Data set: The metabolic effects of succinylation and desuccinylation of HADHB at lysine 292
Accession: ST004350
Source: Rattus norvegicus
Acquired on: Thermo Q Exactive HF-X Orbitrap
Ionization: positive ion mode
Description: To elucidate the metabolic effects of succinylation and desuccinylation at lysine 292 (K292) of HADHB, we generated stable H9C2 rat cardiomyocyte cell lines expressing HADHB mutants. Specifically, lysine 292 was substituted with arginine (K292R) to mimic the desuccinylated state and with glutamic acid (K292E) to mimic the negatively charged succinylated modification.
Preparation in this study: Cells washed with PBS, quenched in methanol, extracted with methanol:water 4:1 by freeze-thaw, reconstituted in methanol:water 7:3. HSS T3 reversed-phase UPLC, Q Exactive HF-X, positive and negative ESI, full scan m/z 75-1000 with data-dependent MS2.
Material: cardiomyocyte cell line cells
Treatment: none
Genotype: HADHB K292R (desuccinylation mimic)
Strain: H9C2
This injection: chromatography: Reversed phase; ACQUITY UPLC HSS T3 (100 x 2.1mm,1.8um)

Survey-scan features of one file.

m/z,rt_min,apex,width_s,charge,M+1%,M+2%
159.1168,5.47,5.6e5,5,-,-,-
224.0922,5.49,1.3e6,13,-,-,-
261.2059,5.49,1.0e6,14,-,-,-
341.2787,5.49,9.5e5,3,-,-,-
219.1379,5.49,8.9e5,5,-,-,-
230.1358,5.49,6.4e5,5,-,-,-
283.1898,5.49,5.3e5,5,-,-,-
592.2201,5.50,2.8e6,7,1,35,-
168.1385,5.50,2.6e6,4,-,-,-
292.2066,5.50,9.8e5,8,-,-,-
503.2987,5.50,7.9e5,4,-,-,-
438.2988,5.50,6.1e5,11,-,-,-
412.3256,5.52,2.6e6,10,-,-,-
96.9224,5.52,9.0e5,40,-,-,-
120.0814,5.52,8.9e5,3,-,-,-
419.3162,5.52,8.6e5,54,-,-,-
89.0088,5.52,7.0e5,9,-,-,-
102.0666,5.52,6.6e5,21,-,-,-
237.1488,5.52,6.5e5,4,-,-,-
310.2165,5.54,1.9e6,10,-,-,-
111.5191,5.54,1.8e6,63,-,-,-
240.1966,5.54,1.6e6,3,-,-,-
258.2062,5.54,1.6e6,2,-,-,-
121.0235,5.54,1.1e6,55,-,-,-
522.3568,5.54,8.1e5,16,-,-,-
172.1696,5.54,7.8e5,5,-,-,-
167.1432,5.54,7.8e5,16,-,-,-
130.5334,5.54,6.2e5,7,-,-,-
322.2582,5.55,4.6e6,10,1,17,-
305.2324,5.55,3.3e6,10,-,-,-
275.1270,5.55,2.6e6,5,-,-,-
718.2834,5.55,2.4e6,4,-,-,-
311.2222,5.55,1.8e6,8,-,-,-
133.0327,5.55,1.4e6,38,-,-,-
431.2055,5.55,1.1e6,14,-,-,-
496.3415,5.55,9.1e5,7,-,-,-
583.3250,5.55,8.9e5,4,-,-,-
263.1281,5.55,8.7e5,7,-,-,-
84.0449,5.56,4.4e6,188,-,-,-
479.1888,5.56,3.2e6,5,3,89,-
750.5453,5.56,2.6e6,15,-,-,-
296.2567,5.56,2.4e6,6,-,-,-
759.9826,5.56,1.9e6,11,-,-,-
198.0171,5.56,1.8e6,64,-,-,-
484.1602,5.56,1.8e6,5,-,-,-
456.3523,5.56,1.3e6,11,-,-,-
202.9697,5.56,1.3e6,62,-,-,-
106.0656,5.56,8.6e5,56,-,-,-
223.0963,5.57,1.9e6,6,-,-,-
718.2731,5.57,1.4e6,4,2,93,-
146.0190,5.57,1.2e6,98,-,-,-
456.3167,5.57,1.0e6,5,-,-,-
102.5325,5.57,7.5e5,23,-,-,-
786.6047,5.58,2.8e6,16,-,-,-
786.4517,5.58,2.4e6,7,-,-,-
91.5051,5.58,2.3e6,85,-,-,-
701.5531,5.58,1.6e6,10,-,-,-
99.5126,5.58,1.5e6,22,-,-,-
183.0103,5.58,1.3e6,18,-,-,-
329.2313,5.58,1.2e6,14,-,-,-
180.0448,5.58,1.2e6,122,-,-,-
110.0249,5.58,1.0e6,7,-,-,-
115.9646,5.58,1.0e6,52,-,-,-
121.0285,5.58,9.8e5,41,-,-,-
136.0757,5.58,9.8e5,18,-,-,-
127.0756,5.58,9.2e5,15,-,-,-
98.0606,5.58,9.1e5,32,-,-,-
366.2862,5.60,7.5e6,11,1,25,-
139.9878,5.60,6.3e6,77,-,-,-
79.5734,5.60,5.9e6,8,-,-,-
429.1894,5.60,5.2e6,5,-,-,-
79.5762,5.60,4.1e6,8,-,-,-
297.1329,5.60,3.1e6,5,-,-,-
225.1488,5.60,1.0e6,15,-,-,-
222.1701,5.61,7.2e6,7,-,-,-
340.2820,5.61,6.9e6,8,1,19,-
349.2591,5.61,3.5e6,11,-,-,-
102.5359,5.61,3.3e6,184,-,-,-
751.5518,5.61,2.0e6,12,-,-,-
371.2401,5.61,1.6e6,11,-,-,-
341.3057,5.61,9.7e5,21,-,-,-
89.0795,5.61,8.4e5,11,-,-,-
250.9996,5.61,8.3e5,18,-,-,-
227.1261,5.62,7.3e6,8,1,16,-
200.9962,5.62,5.7e6,65,-,-,-
109.5218,5.62,4.2e6,182,-,-,-
656.7784,5.62,2.9e6,5,2,81,-
222.0553,5.62,1.7e6,123,-,-,-
318.3567,5.62,1.6e6,5,-,-,-
244.1901,5.62,1.2e6,7,-,-,-
79.8246,5.62,1.1e6,9,-,-,-
196.0041,5.62,1.0e6,20,-,-,-
749.5321,5.62,9.7e5,10,-,-,-
207.0175,5.62,9.2e5,5,-,-,-
88.1126,5.62,8.2e5,5,-,-,-
111.0397,5.64,8.3e6,226,-,-,-
111.5228,5.64,7.0e6,72,-,-,-
256.2638,5.64,6.9e6,10,1,22,-
410.3112,5.64,5.2e6,11,1,19,-
334.2945,5.64,4.4e6,8,-,-,-
759.5674,5.64,3.0e6,13,-,-,-
300.2894,5.64,1.7e6,9,-,-,-
179.1432,5.64,1.7e6,13,-,-,-
393.2859,5.64,1.5e6,11,-,-,-
310.1138,5.64,1.1e6,101,-,-,-
384.3092,5.65,7.2e6,8,1,22,-
90.5074,5.65,5.4e6,73,-,-,-
158.9865,5.65,3.7e6,92,-,-,-
285.2890,5.65,3.6e6,9,-,-,-
120.0256,5.65,3.1e6,53,-,-,-
217.1439,5.65,3.0e6,3,-,-,-
90.5798,5.65,1.7e6,8,-,-,-
196.0170,5.65,1.4e6,217,-,-,-
363.3020,5.65,1.1e6,5,-,-,-
153.0406,5.65,9.2e5,96,-,-,-
253.1795,5.65,9.0e5,20,-,-,-
102.1280,5.65,8.1e5,19,-,-,-
153.0910,5.65,7.9e5,5,-,-,-
221.1541,5.66,2.4e6,5,-,-,-
198.0974,5.66,1.3e6,12,-,-,-
82.5377,5.66,1.2e6,17,-,-,-
161.1326,5.66,1.0e6,23,-,-,-
112.0508,5.66,9.4e5,18,-,-,-
81.0453,5.66,8.9e5,53,-,-,-
132.0657,5.66,8.0e5,9,-,-,-
76.0649,5.66,7.1e5,10,-,-,-
590.1992,5.67,6.6e6,5,-,-,-
428.3350,5.67,2.7e6,7,-,-,-
656.7710,5.67,1.8e6,4,-,-,-
357.2604,5.67,1.4e6,9,-,-,-
454.3361,5.67,1.3e6,7,-,-,-
503.2988,5.67,1.1e6,17,-,-,-
171.1378,5.67,1.1e6,3,-,-,-
175.1119,5.67,7.2e5,5,-,-,-
706.5971,5.68,2.3e6,11,-,-,-
307.2471,5.68,1.7e6,5,-,-,-
120.9663,5.68,1.1e6,76,-,-,-
97.0401,5.68,9.6e5,12,-,-,-
450.3782,5.70,8.6e6,10,1,25,-
112.8959,5.70,1.2e6,57,-,-,-
279.2166,5.70,1.2e6,5,-,-,-
419.3162,5.70,9.1e5,12,-,-,-
202.9943,5.70,9.1e5,36,-,-,-
291.2158,5.70,7.6e5,5,-,-,-
182.0318,5.70,7.5e5,3,-,-,-
343.2954,5.71,7.8e6,5,1,17,-
240.2324,5.71,3.7e6,5,-,-,-
494.4059,5.71,3.2e6,7,1,29,-
322.0782,5.71,1.7e6,5,-,-,-
299.0615,5.71,1.6e6,6,-,-,-
94.5463,5.71,1.6e6,63,-,-,-
133.5303,5.71,1.5e6,42,-,-,-
202.1804,5.71,1.3e6,6,-,-,-
601.3360,5.71,8.1e5,16,-,-,-
130.5333,5.71,7.4e5,11,-,-,-
192.1383,5.72,6.3e6,5,1,16,-
166.1230,5.72,4.7e6,4,-,-,-
272.2578,5.72,4.3e6,11,-,-,-
447.1999,5.72,3.8e6,6,1,27,-
429.1904,5.72,3.3e6,5,-,-,-
297.1321,5.72,3.2e6,3,-,-,-
133.0651,5.72,2.0e6,5,-,-,-
186.2216,5.72,1.8e6,10,-,-,-
538.4310,5.72,1.3e6,5,-,-,-
146.9804,5.72,1.1e6,20,-,-,-
144.0805,5.72,6.0e5,5,-,-,-
102.5325,5.72,5.6e5,7,-,-,-
223.1160,5.74,4.5e6,4,-,-,-
322.2583,5.74,3.7e6,5,-,-,-
293.1385,5.74,3.7e6,4,-,-,-
254.2480,5.74,1.8e6,11,-,-,-
333.2639,5.74,1.8e6,4,-,-,-
731.5350,5.74,1.0e6,8,-,-,-
233.1175,5.74,9.9e5,14,-,-,-
111.0440,5.74,7.3e5,14,-,-,-
160.9836,5.74,6.5e5,8,-,-,-
307.5103,5.74,5.5e5,5,-,-,-
181.0151,5.75,3.0e6,66,-,-,-
351.2730,5.75,2.5e6,3,-,-,-
132.0356,5.76,3.1e6,53,-,-,-
317.1951,5.76,1.6e6,4,-,-,-
183.1742,5.76,1.5e6,8,-,-,-
664.9872,5.76,9.4e5,6,-,-,-
705.5194,5.76,7.8e5,9,-,-,-
207.0176,5.76,7.5e5,11,-,-,-
124.0757,5.76,6.2e5,8,-,-,-
193.1587,5.77,7.6e6,8,1,16,-
175.1483,5.77,6.4e6,6,1,16,-
109.1016,5.77,6.4e6,10,-,-,-
113.0170,5.77,4.8e6,77,-,-,-
199.1326,5.77,2.3e6,3,-,-,-
165.1641,5.77,1.7e6,7,-,-,-
583.3250,5.77,1.1e6,19,-,-,-
93.0704,5.77,7.9e5,11,-,-,-
83.0862,5.77,7.6e5,10,-,-,-
766.5700,5.77,7.1e5,5,-,-,-
78.1759,5.77,6.9e5,6,-,-,-
129.0658,5.77,5.2e5,5,-,-,-
366.2860,5.79,7.7e6,5,-,-,-
181.1221,5.79,4.3e6,5,-,-,-
